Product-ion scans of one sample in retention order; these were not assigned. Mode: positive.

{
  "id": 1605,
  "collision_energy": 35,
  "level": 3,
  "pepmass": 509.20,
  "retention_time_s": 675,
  "mz": [347.1309],
  "y": [100]
}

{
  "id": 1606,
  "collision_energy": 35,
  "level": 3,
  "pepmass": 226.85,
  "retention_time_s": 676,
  "mz": [90.7954, 158.8866],
  "y": [4, 100]
}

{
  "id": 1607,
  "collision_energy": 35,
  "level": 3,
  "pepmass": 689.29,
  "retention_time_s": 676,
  "mz": [347.1556, 365.2113, 467.3542, 509.1904, 527.2391, 599.2737, 629.3242, 671.3354],
  "y": [14, 12, 3, 49, 100, 2, 34, 2]
}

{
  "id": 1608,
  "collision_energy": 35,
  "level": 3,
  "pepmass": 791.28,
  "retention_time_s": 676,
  "mz": [347.2430, 467.2804, 468.3656, 509.2717, 569.2682, 629.3936, 671.2681, 731.3309, 732.2590],
  "y": [7, 10, 2, 25, 6, 29, 40, 100, 2]
}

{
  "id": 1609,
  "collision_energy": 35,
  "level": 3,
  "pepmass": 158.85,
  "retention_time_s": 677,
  "mz": [90.8870],
  "y": [100]
}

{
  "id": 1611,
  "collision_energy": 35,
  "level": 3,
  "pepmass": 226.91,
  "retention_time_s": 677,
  "mz": [90.8675, 158.8557],
  "y": [2, 100]
}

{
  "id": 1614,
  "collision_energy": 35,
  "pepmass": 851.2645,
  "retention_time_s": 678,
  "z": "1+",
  "mz": [347.1675, 365.2462, 467.1905, 509.2177, 527.2463, 629.3415, 671.3192, 672.3140, 689.2943, 690.2965, 714.6899, 731.4526, 782.5457, 791.3287, 792.3408, 833.3439],
  "y": [7, 5, 3, 29, 40, 4, 43, 2, 100, 2, 3, 5, 7, 57, 5, 5]
}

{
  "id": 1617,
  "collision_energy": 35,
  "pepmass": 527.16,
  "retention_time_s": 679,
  "mz": [185.0473, 305.0804, 347.1210, 348.2733, 365.1511, 366.2269, 390.8290, 400.7944, 407.0835, 408.6895, 410.8630, 437.2564, 458.7300, 467.2330, 468.2383, 509.2978, 510.3490],
  "y": [3, 3, 93, 3, 100, 5, 34, 71, 7, 4, 17, 4, 35, 58, 6, 27, 2]
}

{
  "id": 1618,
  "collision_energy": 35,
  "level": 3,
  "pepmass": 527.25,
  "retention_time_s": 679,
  "mz": [184.9991, 347.2289, 348.1959, 365.1329, 407.4169, 437.1906, 467.3214, 468.1506, 497.3373, 509.1633],
  "y": [2, 56, 3, 100, 3, 3, 44, 2, 2, 8]
}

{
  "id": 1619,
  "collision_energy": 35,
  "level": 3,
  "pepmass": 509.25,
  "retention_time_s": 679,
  "mz": [347.1542, 348.2523],
  "y": [100, 2]
}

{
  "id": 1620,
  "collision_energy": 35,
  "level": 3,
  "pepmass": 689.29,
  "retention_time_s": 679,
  "mz": [347.1965, 365.3170, 467.5226, 509.3075, 527.2918, 569.3505, 599.3643, 629.3750, 671.3096],
  "y": [16, 10, 2, 42, 100, 5, 4, 33, 4]
}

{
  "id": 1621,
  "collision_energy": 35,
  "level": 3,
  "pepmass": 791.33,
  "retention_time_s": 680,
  "mz": [347.1265, 407.2324, 467.3951, 509.2883, 569.2040, 629.3182, 671.2964, 731.3635, 732.1302, 773.4308],
  "y": [5, 2, 19, 24, 3, 38, 41, 100, 4, 5]
}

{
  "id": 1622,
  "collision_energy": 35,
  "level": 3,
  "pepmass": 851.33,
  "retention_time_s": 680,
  "mz": [347.2579, 509.3591, 527.3268, 671.4044, 689.3024, 731.3323, 761.4955, 791.4197],
  "y": [3, 12, 27, 24, 100, 3, 3, 7]
}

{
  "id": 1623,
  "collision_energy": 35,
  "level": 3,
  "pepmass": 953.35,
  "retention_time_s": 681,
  "mz": [467.1047, 509.4451, 629.0883, 671.1736, 731.1887, 791.3671, 832.8665, 833.4753, 881.7831, 893.3788, 894.6179, 935.3837],
  "y": [3, 7, 5, 14, 7, 24, 4, 18, 3, 100, 2, 3]
}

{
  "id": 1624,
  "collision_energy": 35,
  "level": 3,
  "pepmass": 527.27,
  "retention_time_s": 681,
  "mz": [185.0251, 347.1116, 348.1608, 365.1537, 366.2496, 437.2830, 467.2432, 468.3045, 509.2215],
  "y": [3, 75, 9, 100, 13, 3, 62, 12, 10]
}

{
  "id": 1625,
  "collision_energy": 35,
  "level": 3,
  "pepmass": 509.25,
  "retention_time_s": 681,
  "mz": [347.1058, 348.1347],
  "y": [100, 14]
}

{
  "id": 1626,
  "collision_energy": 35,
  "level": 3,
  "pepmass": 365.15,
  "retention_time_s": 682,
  "mz": [203.1448, 245.2928, 274.9786, 305.0942, 335.0858, 347.1487],
  "y": [77, 2, 26, 100, 5, 29]
}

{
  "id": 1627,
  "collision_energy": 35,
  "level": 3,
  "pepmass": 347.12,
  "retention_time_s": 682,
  "mz": [185.0588, 185.9590, 203.2059, 287.0258],
  "y": [100, 3, 8, 11]
}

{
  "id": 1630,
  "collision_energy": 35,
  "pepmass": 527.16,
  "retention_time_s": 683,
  "mz": [185.0195, 305.1871, 347.1096, 348.2097, 365.1855, 366.1544, 390.8426, 398.8091, 400.7691, 407.3721, 408.7213, 410.7534, 458.7130, 467.2507, 468.3458, 509.2211],
  "y": [2, 3, 81, 4, 100, 4, 15, 6, 41, 4, 6, 11, 26, 55, 5, 17]
}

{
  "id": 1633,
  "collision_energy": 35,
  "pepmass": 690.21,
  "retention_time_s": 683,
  "mz": [347.1249, 348.1719, 365.1625, 366.2368, 467.3338, 509.2934, 510.2417, 527.2404, 528.2726, 564.7135, 569.3489, 574.5937, 622.5317, 629.2916, 630.2702, 671.3950, 672.3268],
  "y": [25, 4, 20, 3, 5, 75, 19, 100, 30, 5, 4, 4, 8, 64, 20, 8, 3]
}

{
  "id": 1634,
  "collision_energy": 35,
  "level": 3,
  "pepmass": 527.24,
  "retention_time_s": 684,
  "mz": [184.9669, 202.8880, 347.2039, 365.2395, 407.2955, 467.3214, 509.3058],
  "y": [6, 3, 77, 100, 3, 48, 3]
}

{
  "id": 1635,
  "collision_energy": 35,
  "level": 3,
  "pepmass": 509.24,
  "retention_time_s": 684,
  "mz": [347.2411, 348.1693],
  "y": [100, 5]
}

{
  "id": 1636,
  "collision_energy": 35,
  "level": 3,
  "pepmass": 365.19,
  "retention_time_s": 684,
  "mz": [166.0515, 184.8756, 203.0447, 275.0812, 298.1063, 305.1590, 335.2922, 347.1836],
  "y": [4, 10, 85, 20, 6, 100, 9, 26]
}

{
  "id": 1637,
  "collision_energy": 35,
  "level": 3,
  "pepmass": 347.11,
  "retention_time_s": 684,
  "mz": [185.0130, 257.1309, 317.1368, 329.1525],
  "y": [100, 3, 5, 9]
}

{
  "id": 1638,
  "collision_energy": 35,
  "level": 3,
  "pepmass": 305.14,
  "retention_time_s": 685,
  "mz": [185.0306, 203.1562, 245.0480, 275.0816, 287.2096],
  "y": [4, 3, 100, 6, 3]
}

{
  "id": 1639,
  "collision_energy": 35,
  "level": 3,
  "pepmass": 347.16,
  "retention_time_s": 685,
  "mz": [184.9850, 203.0920, 242.9536, 287.3682, 288.1088, 317.1392],
  "y": [100, 91, 13, 16, 34, 78]
}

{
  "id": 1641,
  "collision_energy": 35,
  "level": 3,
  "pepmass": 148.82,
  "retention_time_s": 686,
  "mz": [80.8540],
  "y": [100]
}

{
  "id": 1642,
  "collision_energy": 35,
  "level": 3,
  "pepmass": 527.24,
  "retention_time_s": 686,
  "mz": [185.0896, 305.1415, 347.1028, 348.0886, 365.1596, 366.1676, 437.1177, 467.2079, 468.2479, 509.2294, 510.2946],
  "y": [3, 3, 69, 6, 100, 7, 3, 50, 7, 12, 3]
}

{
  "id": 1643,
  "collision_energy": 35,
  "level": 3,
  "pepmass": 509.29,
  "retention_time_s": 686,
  "mz": [347.0898, 348.1031],
  "y": [100, 14]
}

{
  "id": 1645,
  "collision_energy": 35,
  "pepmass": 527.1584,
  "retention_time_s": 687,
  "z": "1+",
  "mz": [184.9895, 305.1586, 347.1343, 348.1636, 365.1979, 366.1279, 407.3337, 467.3012, 468.2815, 509.2476, 510.3356],
  "y": [2, 3, 91, 4, 100, 4, 6, 65, 5, 18, 3]
}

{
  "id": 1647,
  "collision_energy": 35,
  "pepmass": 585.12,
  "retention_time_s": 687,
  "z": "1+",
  "mz": [527.2435],
  "y": [100]
}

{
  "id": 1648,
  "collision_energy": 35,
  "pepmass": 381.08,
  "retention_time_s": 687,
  "mz": [196.9653, 206.9908, 217.9984, 219.1345, 254.7964, 271.1454, 291.1699, 307.1705, 310.0878, 344.9053, 362.2036, 363.1382],
  "y": [3, 8, 11, 12, 100, 5, 5, 3, 2, 19, 22, 11]
}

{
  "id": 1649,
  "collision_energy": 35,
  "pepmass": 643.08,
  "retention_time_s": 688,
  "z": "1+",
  "mz": [527.2175],
  "y": [100]
}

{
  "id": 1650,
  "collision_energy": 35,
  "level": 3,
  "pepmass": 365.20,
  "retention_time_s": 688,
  "mz": [203.0684, 275.1512, 305.1370, 306.2848, 347.1894],
  "y": [71, 9, 100, 3, 45]
}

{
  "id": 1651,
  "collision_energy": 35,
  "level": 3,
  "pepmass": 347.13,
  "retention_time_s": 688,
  "mz": [162.1683, 166.9104, 185.0833, 203.1470, 220.8604, 259.1198, 329.1639],
  "y": [5, 9, 100, 5, 4, 8, 6]
}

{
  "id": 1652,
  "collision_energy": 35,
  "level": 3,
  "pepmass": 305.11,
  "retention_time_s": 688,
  "mz": [142.9974, 185.1062, 203.1674, 245.0582, 275.1586, 287.1159],
  "y": [2, 7, 2, 100, 5, 3]
}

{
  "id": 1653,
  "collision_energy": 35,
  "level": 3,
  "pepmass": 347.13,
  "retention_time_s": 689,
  "mz": [185.0506, 203.1370, 317.2930, 329.0689],
  "y": [67, 96, 100, 38]
}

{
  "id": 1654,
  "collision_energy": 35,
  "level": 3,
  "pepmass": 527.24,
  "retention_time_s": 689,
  "mz": [185.0500, 203.0173, 305.0701, 347.1221, 365.2526, 407.1571, 467.1898, 509.2859],
  "y": [2, 2, 3, 79, 100, 4, 57, 18]
}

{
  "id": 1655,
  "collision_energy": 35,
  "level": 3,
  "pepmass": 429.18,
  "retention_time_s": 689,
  "mz": [160.8567, 164.7531, 205.0411, 213.0194, 220.7647, 224.8720, 249.0577, 269.1012, 299.1226, 304.5717, 307.4452, 309.1642, 318.8206, 331.3677, 338.9940, 349.0187],
  "y": [20, 36, 41, 23, 12, 21, 23, 37, 29, 19, 26, 100, 9, 26, 36, 36]
}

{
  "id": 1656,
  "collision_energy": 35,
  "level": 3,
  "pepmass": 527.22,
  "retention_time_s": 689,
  "mz": [203.0376, 305.1138, 347.1323, 365.2271, 407.2261, 437.2182, 467.2645, 509.2972],
  "y": [3, 3, 77, 100, 5, 2, 59, 16]
}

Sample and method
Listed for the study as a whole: food metagenome, blank sample
Acquired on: LTQ-FT (Thermo Fisher Scientific)
Sample: food: Bread; organism: food metagenome
Data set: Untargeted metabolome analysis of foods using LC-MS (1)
